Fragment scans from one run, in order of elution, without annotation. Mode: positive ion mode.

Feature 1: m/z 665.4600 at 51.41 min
m/e: 609.3904,608.4697,553.3492,552.3397,610.1466
RelativeIntensity: 1000,209,121,54,51

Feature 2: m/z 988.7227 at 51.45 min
m/e: 970.7991,971.8484,908.0676,972.4606,932.5999,727.6021,978.4590,689.8270,377.3011,852.8179,887.8430,287.1093,570.6942,890.7318,646.7869,868.5431,628.5678,376.2186,928.9429,930.6478,659.8121,644.5385,778.5047,803.9713,463.0187,601.1807,818.8210,825.6556,835.7462,600.5426,392.3006,386.2773,664.6979,935.1951,599.5115,467.3477
RelativeIntensity: 1000,338,291,225,195,187,179,175,169,153,144,137,134,133,132,131,126,108,104,103,101,97,88,87,85,81,80,78,78,77,72,70,68,68,65,65

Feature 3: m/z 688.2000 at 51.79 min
m/e: 431.0968,433.0802,432.0991,430.1032,357.0600,343.0054,429.0859,359.0446,343.9942,356.0620,358.0400,344.9949,355.0614,340.9963,342.0847,671.4284,447.1953,655.2078,221.0506,223.1204,449.2024
RelativeIntensity: 1000,914,570,239,214,158,147,108,83,82,80,77,57,53,45,36,31,26,26,23,23

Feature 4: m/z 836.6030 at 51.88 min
m/e: 651.5320,183.9962,777.5499,776.6321,653.6155,652.4055,681.6698
RelativeIntensity: 1000,369,169,38,26,22,21

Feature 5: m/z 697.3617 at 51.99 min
m/e: 641.4886,323.2976,680.3412,340.0063,305.2787,679.4229,585.4373
RelativeIntensity: 1000,951,776,176,172,130,59

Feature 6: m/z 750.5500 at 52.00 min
m/e: 364.2478,390.2550,387.2878,732.5469,392.2728,361.2430,609.5512,359.2513,365.2328,184.0146,707.5088,266.3151,366.3144,184.9940
RelativeIntensity: 1000,721,460,339,338,172,153,89,53,48,45,25,24,21

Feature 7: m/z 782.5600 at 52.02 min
m/e: 723.4954,184.0132,641.5869,393.2620,392.2681,599.4928,394.2568,390.2660,602.6484,627.5439,764.5966,391.2849,389.3107,620.6904,724.4739,640.5990
RelativeIntensity: 1000,672,350,232,168,166,137,108,103,77,76,73,52,45,34,21

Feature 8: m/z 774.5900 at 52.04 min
m/e: 183.9947,731.4838,633.5756,390.2366,185.0060,385.2284,756.5978,186.0084
RelativeIntensity: 1000,181,180,156,81,56,28,25

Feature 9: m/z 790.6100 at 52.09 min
m/e: 605.5969,184.0473,185.0484,649.6342,186.0170,747.5600,731.5179
RelativeIntensity: 1000,508,128,111,38,38,22

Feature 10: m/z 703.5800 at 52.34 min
m/e: 184.0461,364.2502,365.2416,685.5700,340.2833,339.2677,647.4825,391.3145,390.2695
RelativeIntensity: 1000,470,430,279,126,115,37,24,22

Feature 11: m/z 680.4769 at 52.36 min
m/e: 624.4204,662.5818,623.4286,663.5682,568.3982,184.0674,311.3196,625.3373,567.4063,583.5299,325.2270,608.5659
RelativeIntensity: 1000,277,243,138,99,62,37,30,28,27,22,20

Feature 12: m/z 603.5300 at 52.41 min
m/e: 265.2108,341.2893,321.2623,319.2169,529.4893,247.1906,263.1828,264.2429,585.5362,547.4282,267.2413,391.3639,163.0833,339.3204,266.1297,149.0636,245.2062,389.3646,135.1041,586.4210,151.1280,315.2397,323.3481,177.1292,165.1740,333.2155,313.2417,175.1758,303.2991,137.1611,191.1277,249.2470,189.1183,161.0533,347.3287,594.7432
RelativeIntensity: 1000,342,228,224,211,201,184,180,162,124,96,91,78,78,77,71,55,54,53,51,46,45,43,40,38,37,32,31,29,27,27,26,26,25,24,22

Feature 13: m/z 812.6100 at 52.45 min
m/e: 627.5601,184.0137,752.5468,753.5426,184.9949,628.5805,605.5855,725.5283,207.9389,794.6971
RelativeIntensity: 1000,713,156,106,58,38,36,33,29,24

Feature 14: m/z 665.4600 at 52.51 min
m/e: 497.2692,496.2663,553.3317,552.3287,609.3934,440.2041,441.2068,495.2629,608.3915,439.1984,665.4556,184.0727,551.3212,384.1423
RelativeIntensity: 1000,686,629,270,228,177,157,130,53,47,45,33,29,22

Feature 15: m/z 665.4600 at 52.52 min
m/e: 609.4142,608.4542,553.3445,552.3615
RelativeIntensity: 1000,219,123,52

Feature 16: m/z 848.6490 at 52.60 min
m/e: 184.0152,707.6127,788.5945,663.6498,789.6136,747.5840,577.5364,549.5117,649.5607,831.6370,185.0094,830.4049,575.6086,526.4280
RelativeIntensity: 1000,553,78,78,56,37,30,26,24,24,23,23,21,21

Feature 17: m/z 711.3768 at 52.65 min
m/e: 337.2866,694.2448,319.2782,339.9656,655.4921
RelativeIntensity: 1000,707,225,201,73

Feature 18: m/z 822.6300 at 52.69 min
m/e: 184.0152,681.5804,763.5701,637.5715,551.4997,764.6113,549.5791,185.0111,804.4785,762.5328,554.3986,526.3208
RelativeIntensity: 1000,795,228,49,33,33,31,30,27,26,21,20

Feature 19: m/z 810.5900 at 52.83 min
m/e: 184.0078,751.5202,629.6102,630.6074,627.5481,625.5303,648.6810,647.6234,750.5101,669.5864,628.6790,752.4982,631.6566,185.0042,646.6839,632.7248
RelativeIntensity: 1000,869,203,201,158,145,96,90,81,60,46,35,25,24,24,20

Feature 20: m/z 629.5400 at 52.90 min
m/e: 341.2755,342.2809,343.2831,345.2542,611.5413,264.2230,312.2286,271.2094,265.2357,612.4095,311.2136,313.1829,289.2183,262.1931,377.2758,267.2118,294.1788,386.3041,270.2742,387.2708,269.2725,573.5437,555.5253,203.0990,327.3103,395.2412,163.1295,263.2010,503.3535,610.6788,201.0990,175.0942,295.1958,145.0997,346.2398,205.1446
RelativeIntensity: 1000,484,254,247,238,204,128,97,96,81,76,69,62,59,57,56,55,50,45,42,41,39,39,31,31,31,29,28,28,28,27,26,26,25,24,23

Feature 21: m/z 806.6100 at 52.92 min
m/e: 392.2737,415.3074,446.3043,421.3134,788.6213,184.0052,420.3153,665.6194,422.3174,418.3029,361.2371,386.2485,747.5182,387.2682,385.2570,389.3026,294.2706,607.5653,390.2598,446.9175,538.3112,787.8130
RelativeIntensity: 1000,491,476,300,298,228,193,179,160,114,81,80,65,54,50,39,33,32,30,23,21,20

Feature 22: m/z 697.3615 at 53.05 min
m/e: 323.3085,680.3564,641.4999,679.6395,339.9791,305.2964,585.4163,573.6580,623.5410,599.5024
RelativeIntensity: 1000,813,809,300,217,179,68,28,28,24

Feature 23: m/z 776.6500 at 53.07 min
m/e: 184.0003,392.2687,385.2408,184.9966,758.5518,390.2391,186.0068,591.5597,733.5339,387.2870,635.4933,577.5729
RelativeIntensity: 1000,670,237,211,117,96,74,61,50,39,31,22

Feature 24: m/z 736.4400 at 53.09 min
m/e: 380.3500,184.0065,719.2184,379.3509,362.3432,184.9822,321.9728,361.3724,186.0237,322.9601,294.2693,378.2904,612.5883,611.6691,595.5520,719.9391,717.5298,701.6650,295.3668,590.5803,376.2784
RelativeIntensity: 1000,902,744,330,308,229,207,122,94,74,57,50,42,33,31,28,27,26,24,22,21

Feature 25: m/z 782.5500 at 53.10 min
m/e: 641.6014,723.5106,184.0256,393.2875,392.2779,390.2821,394.2894,599.5223,642.2526,764.6346,627.5543,391.3254
RelativeIntensity: 1000,260,176,86,46,41,40,38,37,28,23,21

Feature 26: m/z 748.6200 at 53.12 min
m/e: 184.0220,364.2421,607.5672,385.2410,185.0087,730.5170,606.5984,186.0167
RelativeIntensity: 1000,235,210,94,86,44,33,27

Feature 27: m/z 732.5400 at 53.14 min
m/e: 184.0305,393.2861,394.2739,392.2787,714.5750,591.5648,340.2770,365.2634,341.2646,339.2751,364.2701,366.2519,368.2897,369.3053,367.3900,394.9128
RelativeIntensity: 1000,874,565,531,314,254,191,153,129,128,114,77,52,36,25,20

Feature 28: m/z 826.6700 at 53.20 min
m/e: 627.5463,184.0231,808.6779,685.6297,783.6051,767.5305,784.5496,641.5682,646.6667,184.9897,768.5333,725.5778
RelativeIntensity: 1000,346,286,151,109,101,51,51,48,41,24,23

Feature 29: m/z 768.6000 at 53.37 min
m/e: 627.5300,184.0062,392.2753,709.5133,628.2157,377.2840,725.5255,406.2864,378.2641,750.5663
RelativeIntensity: 1000,183,111,96,46,40,33,31,28,27

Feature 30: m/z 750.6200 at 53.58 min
m/e: 184.0052,364.2374,390.2487,387.2681,392.2745,184.9933,732.5383,361.2491,185.9984,609.5024,359.2331,365.2361,707.5925,266.2791,366.2550
RelativeIntensity: 1000,902,627,389,301,300,292,143,122,121,79,48,27,24,22

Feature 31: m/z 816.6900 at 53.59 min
m/e: 184.0266,185.0102,798.7170,631.6646,186.0162,757.5280,797.7262,773.5634,675.5211
RelativeIntensity: 1000,196,169,150,120,83,68,22,21

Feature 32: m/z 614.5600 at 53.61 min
m/e: 597.5316,579.5059,314.2412,340.2405,341.2338,315.2304,313.2363,596.5269,339.2657,327.2683,264.2247,265.1831,328.2584,359.1065,357.0893,358.1198,605.8630,558.4439,598.5210
RelativeIntensity: 1000,881,349,305,229,223,219,166,135,66,64,46,40,40,35,31,24,23,22

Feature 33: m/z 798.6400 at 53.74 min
m/e: 183.9958,657.5751,739.5278,738.5366,755.5698,613.5708,184.9729,664.4382,459.3163,740.5518,780.5153,460.3280,599.5281,658.2048,656.6822
RelativeIntensity: 1000,591,422,173,64,60,40,33,31,30,30,27,25,23,21

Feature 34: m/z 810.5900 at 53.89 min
m/e: 183.9931,751.5227,669.6006,625.5219,629.6096,627.5352,630.5997,750.5380,647.6523,792.7853,648.6491,628.6553,752.5643,184.8906,792.0589,793.5745,537.4990,631.6542
RelativeIntensity: 1000,926,275,172,165,152,133,127,63,63,62,43,36,34,22,22,21,21

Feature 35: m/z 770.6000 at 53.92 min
m/e: 629.5621,711.5426,183.9927,753.5043,628.6172,712.5437,727.4977,627.5573,396.4141,184.9363,752.6033,565.5636
RelativeIntensity: 1000,771,536,94,57,50,35,33,32,30,21,21

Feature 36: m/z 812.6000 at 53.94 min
m/e: 627.5430,183.9890,753.5330,752.5273,671.5796,794.5236,725.5169,184.9504,207.8921,714.6331,605.6568
RelativeIntensity: 1000,417,136,59,49,30,29,28,27,24,21

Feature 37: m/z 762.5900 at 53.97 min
m/e: 184.0302,577.5416,185.0040,185.9935,322.3235
RelativeIntensity: 1000,187,171,67,33

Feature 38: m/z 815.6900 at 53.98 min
m/e: 184.0383,797.7047,185.0269,630.5697,186.0434
RelativeIntensity: 1000,248,213,121,63

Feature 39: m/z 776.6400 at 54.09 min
m/e: 184.0308,392.2825,185.0256,652.6393,385.2695,185.9938,758.5856,390.2721,733.5623,635.5811
RelativeIntensity: 1000,281,247,137,94,74,65,42,35,24

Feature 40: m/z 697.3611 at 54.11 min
m/e: 323.2780,641.4703,680.3677,679.7517,339.9755,305.2765,585.4174,623.4982,573.4380,599.6434,529.4212,557.4618,473.3923,678.6051,311.2336
RelativeIntensity: 1000,589,563,545,228,172,62,50,46,41,36,33,26,26,20

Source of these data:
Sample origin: Homo sapiens
Instrument: LTQ Orbitrap Velos
Preparation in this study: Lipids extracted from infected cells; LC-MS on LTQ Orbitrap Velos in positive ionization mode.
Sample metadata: method: lipidomics, positive ionization, LTQ Orbitrap Velos; time: 0 h post-infection; dose: MOI 5; strain: 2B4; material: cells; treatment: icSARS-CoV delta ORF6 mutant infection
Dataset: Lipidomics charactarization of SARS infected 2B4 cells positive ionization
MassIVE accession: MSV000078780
